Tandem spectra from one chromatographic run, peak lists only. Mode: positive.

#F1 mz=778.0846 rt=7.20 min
```text
693.993 999
736.042 296
164.960 136
243.946 127
685.153 117
297.932 113
167.068 92
778.079 86
184.994 82
694.968 82
319.931 78
606.557 76
148.960 74
301.063 72
452.934 72
561.971 72
635.600 72
269.977 70
```

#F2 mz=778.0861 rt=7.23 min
```text
693.993 999
736.038 282
371.096 111
449.952 111
89.062 98
445.126 90
233.196 86
297.931 84
80.055 83
124.080 80
607.565 79
182.971 72
243.941 72
541.957 70
109.107 68
263.959 68
737.033 68
149.040 66
```

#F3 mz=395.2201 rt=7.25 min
```text
367.202 999
349.192 411
115.962 377
369.194 207
145.015 199
176.982 168
185.013 156
195.067 156
140.989 153
331.182 151
157.015 134
174.988 131
181.011 131
184.991 126
300.123 126
243.089 114
333.829 109
348.409 107
```

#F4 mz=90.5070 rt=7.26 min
```text
88.006 999
85.023 516
89.001 491
87.002 360
79.999 287
```

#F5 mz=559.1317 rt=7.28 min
```text
559.137 999
301.064 356
373.101 183
357.069 173
284.811 157
358.065 153
536.997 144
372.112 127
261.004 121
371.088 121
144.967 118
300.062 118
348.736 118
458.009 118
223.061 114
226.063 114
260.157 114
113.136 108
```

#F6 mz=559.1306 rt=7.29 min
```text
559.133 999
227.056 72
356.077 67
253.151 65
223.061 63
371.083 62
226.043 59
285.009 54
250.975 50
310.314 46
416.827 46
493.832 46
357.083 44
204.980 42
225.049 42
228.789 42
286.029 42
357.059 42
```

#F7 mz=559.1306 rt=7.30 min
```text
559.131 999
224.064 49
373.103 47
124.082 37
223.068 37
225.063 31
207.020 30
102.068 30
299.068 29
286.996 28
223.106 26
209.021 26
355.064 25
176.096 22
417.039 22
198.958 21
144.074 21
374.093 21
```

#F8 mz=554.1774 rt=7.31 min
```text
355.070 999
223.064 837
371.101 606
225.043 546
224.064 356
299.061 347
281.053 313
248.991 307
267.006 307
356.068 307
429.089 290
207.028 279
372.105 259
481.498 219
481.995 216
537.013 202
226.048 199
191.001 196
```

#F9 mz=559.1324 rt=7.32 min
```text
559.131 999
357.061 58
225.042 54
287.024 39
228.043 28
227.030 27
373.102 25
123.042 23
192.011 23
362.017 22
358.084 22
85.102 21
167.057 21
226.073 21
546.677 21
223.066 20
283.059 20
284.969 19
```

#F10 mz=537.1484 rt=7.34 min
```text
355.073 999
225.040 782
285.010 560
356.076 484
223.066 465
299.064 447
371.111 404
267.000 362
372.104 317
283.032 301
299.042 262
373.087 248
268.974 246
357.072 209
224.065 180
252.052 177
149.048 174
192.983 161
```

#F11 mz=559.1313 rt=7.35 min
```text
559.131 999
223.064 54
259.216 48
374.104 45
373.103 44
133.968 43
209.032 43
270.974 36
298.089 35
227.039 34
249.138 34
287.011 34
371.120 34
216.998 33
353.715 33
355.062 33
358.069 32
281.958 32
```

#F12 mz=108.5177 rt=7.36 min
```text
106.015 999
98.007 759
97.010 715
88.005 365
95.009 314
96.007 284
100.015 277
89.001 255
80.945 204
81.072 190
```

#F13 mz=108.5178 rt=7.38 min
```text
106.016 999
97.010 937
98.011 849
88.004 712
89.906 368
96.011 368
107.011 362
91.053 306
100.013 281
79.998 262
75.944 231
81.071 219
78.999 112
```

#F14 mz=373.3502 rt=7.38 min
```text
331.303 999
95.017 306
313.293 253
99.062 159
333.306 156
332.310 147
189.146 139
75.023 131
233.155 128
165.094 120
268.987 120
115.956 109
185.987 109
237.907 109
119.052 106
219.025 103
91.057 100
121.047 100
```

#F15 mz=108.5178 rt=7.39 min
```text
97.010 999
106.015 571
98.008 321
107.014 207
87.005 192
84.944 121
79.996 118
93.007 112
102.908 109
88.003 103
93.960 98
96.008 95
95.012 92
```

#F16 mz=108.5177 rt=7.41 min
```text
106.016 999
97.009 632
88.005 504
98.011 385
107.013 334
89.001 116
96.007 110
79.999 95
77.937 86
80.946 81
81.070 81
```

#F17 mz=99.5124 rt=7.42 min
```text
97.009 999
88.004 480
98.007 291
78.998 127
89.000 108
96.010 47
```

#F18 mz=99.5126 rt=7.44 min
```text
97.009 999
88.004 233
98.008 221
89.002 105
78.999 90
96.009 37
```

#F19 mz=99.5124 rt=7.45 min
```text
97.010 999
98.008 323
88.004 313
78.999 63
89.003 59
```

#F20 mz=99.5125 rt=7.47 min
```text
97.009 999
88.004 419
98.008 215
79.000 150
89.002 110
```

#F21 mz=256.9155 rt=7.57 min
```text
251.910 999
215.897 428
235.889 345
210.880 304
115.965 295
117.961 272
233.908 230
95.016 221
127.095 221
155.972 212
148.969 203
116.969 184
95.086 170
246.900 170
253.871 170
77.005 147
202.974 147
234.902 143
```

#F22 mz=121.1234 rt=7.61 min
```text
115.965 999
106.016 513
117.960 407
88.001 324
98.006 324
108.010 231
97.009 213
89.948 176
100.016 162
118.962 157
78.932 153
89.002 139
78.986 116
101.960 88
```

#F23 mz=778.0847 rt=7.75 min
```text
693.993 999
694.990 252
736.038 201
561.973 109
605.556 92
121.099 61
225.931 59
102.068 55
541.980 53
607.575 50
297.929 48
155.080 46
233.980 45
153.004 41
731.964 41
152.020 39
241.944 39
223.064 38
```

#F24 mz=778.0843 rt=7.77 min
```text
693.989 999
736.042 378
694.992 196
225.935 135
243.935 121
449.963 119
605.543 115
371.117 109
561.962 109
606.568 102
603.537 98
737.048 90
346.076 89
476.188 77
298.924 75
280.149 72
628.516 72
348.974 70
```

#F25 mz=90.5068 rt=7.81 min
```text
88.004 999
89.001 232
86.941 168
```

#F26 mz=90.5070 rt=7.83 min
```text
88.005 999
89.002 289
79.500 170
78.998 153
88.546 136
```

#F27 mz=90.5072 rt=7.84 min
```text
78.991 999
77.931 824
88.506 699
```

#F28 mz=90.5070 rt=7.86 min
```text
88.004 999
87.011 470
79.501 294
89.001 277
```

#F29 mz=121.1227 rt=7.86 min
```text
115.966 999
89.001 803
107.012 731
97.011 669
98.006 639
84.939 371
110.017 371
76.934 340
118.954 278
117.961 247
75.947 124
```

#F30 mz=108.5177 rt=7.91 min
```text
106.016 999
97.010 963
98.011 545
75.946 333
87.005 321
96.011 303
105.040 212
89.000 206
94.065 206
95.073 206
```

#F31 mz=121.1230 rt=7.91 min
```text
81.070 999
97.013 977
106.942 977
106.015 912
88.005 803
117.960 673
76.931 413
93.958 261
115.917 261
```

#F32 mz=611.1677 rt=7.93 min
```text
371.102 999
609.368 565
355.075 542
285.012 524
223.066 391
372.103 313
281.056 281
225.044 266
207.033 248
373.102 232
297.084 198
357.063 196
266.995 180
268.978 173
284.034 153
91.058 151
356.072 137
239.097 135
```

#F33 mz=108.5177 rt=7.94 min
```text
106.015 999
97.009 713
98.008 589
88.003 235
96.007 205
89.001 124
87.004 118
```

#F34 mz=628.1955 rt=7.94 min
```text
223.065 999
371.102 988
355.072 917
225.045 855
285.011 585
372.101 489
356.069 332
266.997 318
299.060 306
297.078 239
207.032 233
373.104 213
445.118 194
281.050 175
250.968 162
429.087 151
167.057 149
208.033 141
```

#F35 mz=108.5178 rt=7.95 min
```text
106.015 999
98.011 860
88.002 837
107.011 545
97.010 411
89.002 277
96.014 244
78.999 215
100.089 163
100.959 100
```

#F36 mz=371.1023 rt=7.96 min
```text
331.305 999
91.057 739
355.070 668
268.983 475
356.064 409
77.006 327
95.016 312
350.328 279
285.015 230
357.074 204
225.044 200
209.011 197
215.056 182
97.047 175
171.021 160
231.013 160
313.282 160
121.068 156
```

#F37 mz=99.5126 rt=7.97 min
```text
97.009 999
88.004 414
98.007 308
89.003 154
78.999 52
86.943 41
```

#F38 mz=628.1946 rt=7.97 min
```text
355.070 999
371.101 996
225.043 927
223.065 844
299.064 612
285.009 602
372.102 389
356.070 287
359.024 244
167.056 204
298.087 201
301.060 199
373.099 186
207.034 185
357.067 177
297.081 163
430.095 156
267.002 155
```

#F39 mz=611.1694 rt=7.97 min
```text
355.072 999
609.365 625
371.103 466
223.066 461
225.043 379
285.011 379
299.061 375
429.083 316
356.074 314
207.034 231
373.086 193
227.020 188
268.988 187
372.101 185
167.058 184
283.032 181
149.046 178
226.045 146
```

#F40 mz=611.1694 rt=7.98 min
```text
355.075 999
371.102 992
285.014 708
223.064 694
609.376 640
299.064 437
267.001 390
286.015 291
429.090 291
268.982 288
208.037 261
357.079 240
373.103 230
372.109 203
167.058 200
281.054 200
297.083 200
265.185 180
```

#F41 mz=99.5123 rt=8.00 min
```text
97.010 999
88.005 298
98.007 265
78.999 96
89.002 94
79.997 62
97.117 37
```

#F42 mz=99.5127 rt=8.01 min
```text
97.010 999
88.004 411
98.008 180
89.002 92
78.998 57
```

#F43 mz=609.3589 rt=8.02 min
```text
609.365 999
117.056 102
287.000 102
186.163 100
243.163 100
79.056 97
165.033 95
285.023 95
359.038 89
373.077 87
109.975 84
348.183 84
115.960 82
537.277 82
227.083 79
280.022 77
345.345 77
606.407 77
```

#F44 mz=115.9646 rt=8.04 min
```text
115.964 999
92.928 133
92.950 133
110.955 106
75.936 88
102.938 66
94.945 59
99.053 34
103.939 25
```

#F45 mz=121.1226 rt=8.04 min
```text
115.964 999
79.073 657
98.010 644
106.016 605
108.068 605
88.005 539
112.966 500
103.094 447
```

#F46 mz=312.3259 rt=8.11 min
```text
312.330 999
189.871 81
103.088 79
259.872 77
153.052 73
207.032 73
226.244 73
237.112 73
179.062 71
255.048 71
108.063 69
159.113 67
219.134 67
147.113 63
275.882 63
257.870 59
174.149 57
225.053 55
```

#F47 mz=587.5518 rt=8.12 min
```text
587.555 999
191.114 187
115.965 169
99.043 141
457.710 131
245.035 120
325.156 120
187.995 117
192.997 117
249.802 117
80.948 113
123.042 113
134.082 113
257.864 113
378.030 102
123.114 99
252.730 95
385.121 92
```

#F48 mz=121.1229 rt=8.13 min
```text
115.963 999
94.944 797
79.075 785
97.007 738
98.007 488
107.011 464
76.935 416
105.044 404
105.069 392
116.967 357
114.977 345
103.953 321
```

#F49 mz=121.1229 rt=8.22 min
```text
115.962 999
98.009 749
107.073 602
114.946 455
103.929 338
```

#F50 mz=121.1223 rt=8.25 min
```text
106.014 999
88.005 409
107.012 300
108.007 254
100.013 243
80.930 223
96.943 223
97.010 217
96.883 202
91.990 197
109.022 191
117.957 191
110.907 176
115.962 176
92.903 171
102.942 98
```

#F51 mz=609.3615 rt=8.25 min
```text
355.071 999
78.006 895
505.961 812
85.106 791
178.886 770
300.064 770
181.089 708
381.302 708
174.990 625
182.161 625
350.707 625
475.663 625
530.829 625
82.072 604
226.997 583
371.098 583
533.657 583
267.121 562
```

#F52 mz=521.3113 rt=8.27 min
```text
521.313 999
148.868 142
225.037 133
226.987 133
133.086 130
244.898 126
152.871 123
223.061 117
267.995 114
360.949 108
519.448 108
466.783 99
367.158 96
260.199 89
436.865 89
101.052 83
158.055 80
383.263 80
```

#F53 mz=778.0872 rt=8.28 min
```text
693.994 999
243.943 199
694.999 162
736.041 158
317.942 141
245.934 128
561.968 117
737.043 97
605.561 89
225.931 75
541.958 70
603.546 67
246.917 62
695.999 60
227.928 59
297.931 51
357.942 49
235.977 47
```

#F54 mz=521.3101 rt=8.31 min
```text
521.312 999
190.903 157
127.112 122
204.998 113
496.841 104
228.790 101
147.066 94
175.110 90
389.341 90
294.866 81
291.112 78
295.152 78
432.023 78
201.032 76
209.078 76
465.200 74
170.055 71
80.947 67
```

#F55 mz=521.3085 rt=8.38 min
```text
521.309 999
223.063 214
95.088 174
448.411 128
175.075 116
246.846 113
288.113 113
381.697 113
190.901 110
82.028 98
232.972 98
225.037 95
216.093 92
464.353 92
114.984 86
296.864 86
169.200 82
230.973 79
```

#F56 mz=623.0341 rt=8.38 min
```text
623.037 999
243.943 931
246.924 779
269.945 728
228.914 694
245.932 694
393.958 660
289.941 534
285.952 508
210.922 457
333.009 449
147.000 432
267.998 432
183.953 406
395.965 406
242.933 381
329.959 373
115.074 356
```

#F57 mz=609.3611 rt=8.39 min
```text
609.370 999
284.803 222
299.065 200
184.072 183
147.066 158
537.249 150
168.037 136
139.064 132
423.198 132
357.069 129
505.322 125
80.947 122
344.973 122
227.144 118
292.213 118
461.325 118
451.800 115
158.005 111
```

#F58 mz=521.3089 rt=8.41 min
```text
521.306 999
190.900 260
91.057 117
169.153 103
142.086 101
365.036 98
150.138 91
97.100 87
253.913 87
299.066 87
327.293 87
140.069 82
319.087 80
194.875 77
409.038 77
132.104 75
360.150 75
208.002 70
```

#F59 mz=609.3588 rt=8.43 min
```text
609.365 999
592.599 140
107.090 132
322.913 132
355.084 119
209.941 105
111.043 103
299.048 103
451.266 103
140.064 97
181.125 95
271.956 95
282.280 92
466.938 92
123.041 86
134.110 86
606.410 86
595.343 84
```

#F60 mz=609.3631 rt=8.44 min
```text
609.360 999
593.342 101
174.909 97
225.041 93
257.912 88
181.092 84
217.017 79
104.042 77
299.069 77
123.042 75
237.107 75
323.219 75
355.063 73
402.750 73
253.021 71
261.223 71
126.061 68
387.753 68
```

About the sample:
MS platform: maXis
Study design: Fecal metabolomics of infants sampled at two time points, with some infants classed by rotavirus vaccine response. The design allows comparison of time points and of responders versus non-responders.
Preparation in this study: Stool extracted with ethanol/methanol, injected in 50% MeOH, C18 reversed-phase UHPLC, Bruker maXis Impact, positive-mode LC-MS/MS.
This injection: run type: pooled QC
Data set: CMI - UVA Fecal Metabolomics 10.11.2018
Tags: CMI, GNPS, Fecal, Metabolomics
Accession: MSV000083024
